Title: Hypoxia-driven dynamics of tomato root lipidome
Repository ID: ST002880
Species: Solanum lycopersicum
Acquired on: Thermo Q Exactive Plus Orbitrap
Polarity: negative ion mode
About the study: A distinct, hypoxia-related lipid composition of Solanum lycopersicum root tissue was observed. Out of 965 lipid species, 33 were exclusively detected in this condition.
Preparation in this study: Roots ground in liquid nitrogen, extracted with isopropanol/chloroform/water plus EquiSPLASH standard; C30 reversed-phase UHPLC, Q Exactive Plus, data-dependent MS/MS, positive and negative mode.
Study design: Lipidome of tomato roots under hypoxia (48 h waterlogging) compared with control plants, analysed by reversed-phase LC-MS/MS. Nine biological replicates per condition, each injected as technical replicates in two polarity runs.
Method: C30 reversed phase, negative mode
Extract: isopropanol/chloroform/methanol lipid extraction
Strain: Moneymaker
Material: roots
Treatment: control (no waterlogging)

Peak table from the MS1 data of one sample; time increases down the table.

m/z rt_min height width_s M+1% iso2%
117.9177 6.55 2.6e5 2 - -
163.9208 6.55 7.8e4 101 - -
144.9794 6.55 6.7e4 7 - -
119.9307 6.55 6.6e4 66 - -
100.9245 6.55 3.7e5 6 - -
144.9163 6.55 7.0e4 11 - -
304.8985 6.56 1.2e5 122 - -
118.9257 6.56 1.2e5 2 - -
257.9085 6.57 4.0e5 31 - -
101.9227 6.58 1.2e5 47 - -
499.3642 6.58 8.3e4 13 31 -
112.9883 6.59 6.0e4 9 - -
508.3408 6.62 2.2e5 10 27 7
100.9245 6.65 3.6e5 2 - -
241.9134 6.65 7.2e4 42 - -
144.8662 6.65 6.7e4 5 - -
303.8985 6.66 4.8e5 124 - -
134.8934 6.66 3.4e5 117 - -
199.8504 6.66 3.0e5 124 25 21
259.9006 6.66 1.0e5 136 - -
144.9283 6.67 7.1e4 13 - -
115.8792 6.67 6.5e4 5 - -
115.9151 6.69 7.0e4 15 - -
117.9350 6.70 5.1e5 36 - -
100.9245 6.70 3.8e5 3 - -
112.9801 6.70 7.2e4 4 - -
112.9882 6.70 6.6e4 7 - -
117.9177 6.71 3.1e5 12 - -
112.9458 6.71 8.0e4 7 - -
115.9158 6.71 7.0e4 6 - -
113.0236 6.73 9.9e4 5 - -
115.9593 6.73 7.4e4 26 12 -
144.9780 6.73 7.0e4 15 - -
113.9249 6.74 4.9e5 15 - -
131.9144 6.74 3.6e5 61 - -
130.9277 6.74 1.8e5 21 - -
112.9882 6.74 8.1e4 10 - -
133.9223 6.74 3.8e5 15 - -
117.9238 6.74 1.0e5 26 - -
114.9327 6.75 3.0e5 7 - -
112.9802 6.75 8.1e4 6 - -
113.0227 6.77 1.0e5 8 - -
117.9177 6.78 3.2e5 3 - -
115.9149 6.78 6.8e4 4 - -
113.0235 6.82 8.5e4 2 - -
117.9177 6.82 2.7e5 2 - -
133.9223 6.83 4.0e5 5 - -
115.9153 6.83 5.9e4 6 - -
144.9798 6.85 5.8e4 3 - -
117.9177 6.87 2.6e5 2 - -
113.0227 6.88 9.9e4 2 - -
100.9245 6.90 3.5e5 2 - -
117.9177 6.90 3.0e5 4 - -
144.9283 6.90 7.9e4 2 - -
118.9314 6.91 5.7e4 20 - -
112.9450 6.92 1.0e5 31 - -
113.9875 6.92 3.3e5 20 - -
414.1717 6.92 2.8e5 20 27 -
112.9800 6.92 1.0e5 15 - -
369.1738 6.92 7.9e4 9 - -
144.9162 6.92 7.7e4 15 - -
115.9151 6.92 7.0e4 12 - -
465.3044 6.93 9.1e4 9 37 -
113.0229 6.94 1.2e5 5 - -
158.9898 6.96 7.3e4 23 - -
131.9144 6.97 3.9e5 5 - -
226.9781 6.97 3.3e5 23 - -
116.9237 6.97 5.8e4 6 - -
193.9306 6.97 5.8e4 22 - -
115.9606 6.97 5.7e4 9 - -
133.9223 6.99 4.0e5 12 - -
101.9227 6.99 1.3e5 114 - -
117.9237 7.00 1.0e5 17 - -
112.9883 7.00 9.3e4 18 - -
115.9236 7.00 7.9e4 61 - -
137.0233 7.00 7.0e4 40 - -
158.9898 7.00 6.4e4 28 - -
117.9177 7.01 3.0e5 5 - -
113.0238 7.03 7.0e4 4 - -
117.9177 7.06 2.8e5 2 - -
115.8793 7.06 6.9e4 10 - -
144.9800 7.07 6.1e4 11 - -
144.9163 7.08 7.4e4 13 - -
115.9150 7.08 6.9e4 2 - -
144.9280 7.12 7.4e4 19 - -
113.9249 7.13 4.5e5 3 - -
117.9177 7.16 2.8e5 5 - -
146.9223 7.16 1.3e5 18 - -
115.9152 7.16 5.8e4 5 - -
561.3796 7.17 1.1e5 7 33 -
112.9883 7.17 6.7e4 7 - -
113.0228 7.20 8.9e4 12 - -
117.9177 7.22 2.6e5 4 - -
115.9150 7.22 6.2e4 12 - -
100.9245 7.25 3.3e5 4 - -
112.9801 7.26 6.5e4 8 - -
112.9460 7.26 6.3e4 5 - -
133.9223 7.30 4.0e5 9 - -
113.9249 7.32 4.8e5 9 - -
117.9177 7.32 3.1e5 3 - -
